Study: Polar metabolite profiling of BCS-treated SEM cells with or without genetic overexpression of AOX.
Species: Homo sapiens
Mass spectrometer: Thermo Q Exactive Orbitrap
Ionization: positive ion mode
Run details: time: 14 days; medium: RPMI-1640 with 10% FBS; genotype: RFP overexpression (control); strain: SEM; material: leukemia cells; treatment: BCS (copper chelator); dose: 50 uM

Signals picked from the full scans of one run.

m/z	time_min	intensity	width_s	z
192.116	7.52	1.4e5	9	-
118.065	7.52	1.2e5	14	-
182.072	7.52	9.0e4	11	-
121.065	7.52	6.5e4	8	-
722.503	7.52	6.0e4	17	-
77.038	7.52	4.0e4	12	-
186.076	7.52	4.0e4	11	-
147.044	7.55	5.7e5	12	-
119.049	7.55	5.6e5	14	-
444.148	7.55	4.6e5	11	1
173.081	7.55	4.5e5	17	-
189.123	7.55	3.2e5	12	-
129.091	7.55	1.3e5	15	-
188.091	7.55	1.1e5	21	-
129.064	7.55	8.9e4	12	-
150.076	7.55	8.8e4	21	-
183.078	7.55	7.2e4	23	-
137.059	7.55	5.9e4	17	-
367.047	7.55	5.9e4	15	-
151.111	7.55	5.5e4	159	-
86.096	7.55	4.8e4	12	-
193.133	7.55	4.6e4	42	-
230.138	7.55	4.2e4	27	-
211.132	7.55	3.8e4	33	-
144.096	7.57	3.5e5	12	-
389.117	7.57	1.8e5	12	1
194.112	7.57	1.4e5	14	-
91.054	7.57	1.1e5	20	-
155.070	7.57	9.3e4	38	-
98.077	7.57	7.1e4	9	-
114.072	7.57	6.3e4	8	-
186.149	7.57	5.3e4	36	-
95.049	7.57	4.7e4	6	-
515.411	7.57	4.1e4	6	-
374.984	7.57	4.0e4	21	-
436.339	7.57	3.8e4	14	-
399.143	7.60	3.1e5	12	-
262.091	7.60	2.1e5	15	-
212.103	7.60	1.2e5	12	-
126.072	7.60	5.9e4	9	-
159.149	7.60	4.4e4	33	-
366.137	7.60	4.3e4	11	-
190.101	7.60	4.0e4	12	-
400.241	7.60	4.0e4	38	-
786.156	7.62	2.5e5	11	1
189.087	7.62	1.8e5	14	-
201.050	7.62	1.2e5	12	-
575.126	7.62	1.2e5	11	-
430.238	7.62	5.1e4	9	-
146.081	7.65	1.2e5	15	-
257.026	7.65	8.7e4	15	-
171.076	7.65	8.5e4	20	-
229.154	7.67	1.9e5	17	-
382.132	7.67	8.8e4	27	-
199.132	7.67	4.2e4	23	-
177.159	7.70	1.5e5	36	-
403.303	7.70	4.2e4	33	-
124.087	7.72	2.1e5	110	-
261.143	7.72	4.2e4	11	-
303.117	7.75	4.1e4	12	-
263.040	7.75	4.0e4	26	-
170.128	7.77	3.3e5	26	-
224.058	7.77	7.7e4	17	-
280.102	7.77	7.0e4	15	-
162.104	7.77	6.9e4	9	-
97.991	7.77	5.8e4	45	-
161.092	7.77	5.2e4	14	-
141.066	7.77	4.9e4	44	-
455.168	7.77	4.1e4	8	-
469.274	7.80	1.1e5	35	-
162.119	7.80	8.3e4	8	-
440.941	7.80	5.1e4	21	-
139.119	7.80	5.0e4	12	-
329.046	7.80	4.7e4	18	-
261.120	7.80	4.6e4	26	-
247.057	7.80	4.6e4	11	-
87.104	7.80	4.0e4	15	-
327.102	7.82	1.7e5	39	1
163.109	7.82	5.6e4	6	-
343.232	7.82	3.9e4	9	-
137.071	7.82	3.8e4	15	-
89.034	7.85	1.7e5	17	-
430.089	7.85	9.7e4	50	-
164.067	7.85	9.0e4	42	-
162.997	7.85	6.4e4	44	-
255.008	7.85	5.9e4	39	-
198.185	7.85	4.8e4	42	-
276.090	7.85	4.5e4	17	-
212.149	7.85	4.2e4	27	-
234.982	7.85	4.1e4	41	-
75.055	7.85	4.1e4	29	-
160.133	7.87	4.3e5	17	-
277.101	7.87	2.3e5	12	-
134.081	7.87	1.4e5	26	-
162.107	7.87	1.2e5	8	-
162.119	7.87	1.1e5	6	-
230.113	7.87	9.0e4	21	-
296.071	7.87	6.0e4	15	-
235.128	7.87	5.5e4	12	-
304.247	7.87	5.4e4	45	-
255.074	7.87	5.0e4	20	-
597.968	7.87	4.8e4	9	-
201.087	7.87	4.7e4	20	-
360.116	7.87	4.6e4	20	-
358.195	7.87	4.1e4	15	-
308.278	7.87	4.1e4	26	-
247.226	7.87	3.9e4	24	-
229.042	7.87	3.8e4	15	-
116.143	7.90	6.1e4	53	-
174.076	7.90	5.5e4	36	-
374.164	7.90	4.7e4	9	-
174.059	7.90	4.7e4	36	-
172.169	7.90	3.9e4	21	-
277.088	7.92	5.1e5	12	-
252.107	7.92	1.6e5	54	-
123.040	7.92	1.3e5	47	-
195.037	7.92	8.2e4	14	-
293.062	7.92	5.9e4	11	-
251.987	7.92	4.5e4	15	-
85.028	7.92	4.3e4	15	-
229.081	7.95	3.0e5	11	-
144.102	7.95	2.2e5	15	-
192.086	7.95	2.1e5	9	-
201.123	7.95	5.2e4	9	-
168.065	7.95	4.6e4	14	-
101.071	7.95	3.9e4	26	-
89.079	7.95	3.9e4	18	-
336.022	7.98	3.1e5	38	-
329.060	7.98	2.2e5	9	-
351.041	7.98	2.1e5	9	-
202.082	7.98	7.1e4	11	-
275.074	7.98	6.5e4	35	-
173.092	8.00	5.1e5	14	1
156.102	8.00	1.5e5	18	-
261.060	8.00	4.3e4	18	-
368.261	8.00	3.8e4	11	-
249.107	8.03	5.2e5	12	1
221.112	8.03	1.5e5	12	-
112.075	8.03	1.0e5	32	-
380.146	8.03	5.6e4	9	-
436.339	8.03	4.9e4	11	-
219.097	8.05	1.2e5	15	-
185.164	8.05	4.7e4	32	-
209.003	8.08	9.5e4	12	-
157.097	8.08	4.4e4	8	-
185.055	8.10	3.2e5	11	-
205.191	8.10	3.2e5	74	-
151.029	8.10	1.7e5	32	-
244.128	8.10	1.7e5	14	-
367.091	8.10	1.1e5	77	-
147.022	8.10	8.5e4	21	-
322.075	8.10	5.0e4	24	-
149.026	8.13	5.2e5	9	-
161.164	8.13	1.7e5	39	-
178.122	8.13	1.6e5	26	-
167.045	8.13	1.2e5	13	-
362.084	8.13	1.1e5	12	-
137.034	8.13	9.9e4	9	-
359.037	8.13	9.6e4	12	-
74.023	8.13	8.2e4	8	-
184.180	8.13	7.1e4	53	-
173.164	8.13	5.0e4	17	-
237.195	8.13	4.2e4	30	-
97.076	8.13	4.0e4	9	-
385.127	8.15	5.3e5	14	1
247.078	8.15	1.7e5	13	-
186.112	8.15	4.6e4	8	-
247.128	8.18	5.0e5	9	-
331.043	8.18	1.2e5	6	-
213.015	8.18	1.0e5	7	-
303.081	8.18	9.2e4	13	-
203.102	8.20	3.4e5	15	-
247.092	8.20	3.1e5	15	-
214.071	8.20	1.9e5	12	-
228.097	8.20	1.7e5	18	-
224.112	8.20	1.4e5	12	-
303.048	8.20	1.3e5	7	-
721.500	8.20	1.2e5	170	-
326.087	8.20	1.0e5	6	-
441.055	8.20	7.8e4	6	-
432.100	8.20	6.9e4	10	-
366.113	8.23	4.2e5	9	-
140.070	8.23	3.1e5	9	-
194.117	8.23	2.5e5	191	-
413.060	8.23	2.1e5	7	-
399.086	8.23	1.9e5	18	-
515.088	8.23	1.7e5	7	-
569.059	8.23	1.6e5	7	-
350.119	8.23	1.6e5	9	-
311.107	8.23	1.2e5	38	-
279.117	8.23	1.0e5	10	-
305.109	8.23	1.0e5	9	-
645.013	8.23	8.5e4	6	-
565.052	8.23	8.4e4	6	-
284.196	8.23	7.9e4	33	-
788.607	8.23	5.4e4	10	-
313.174	8.23	5.2e4	53	-
98.984	8.25	5.7e5	9	-
106.086	8.25	5.1e5	16	-
237.107	8.25	4.9e5	15	-
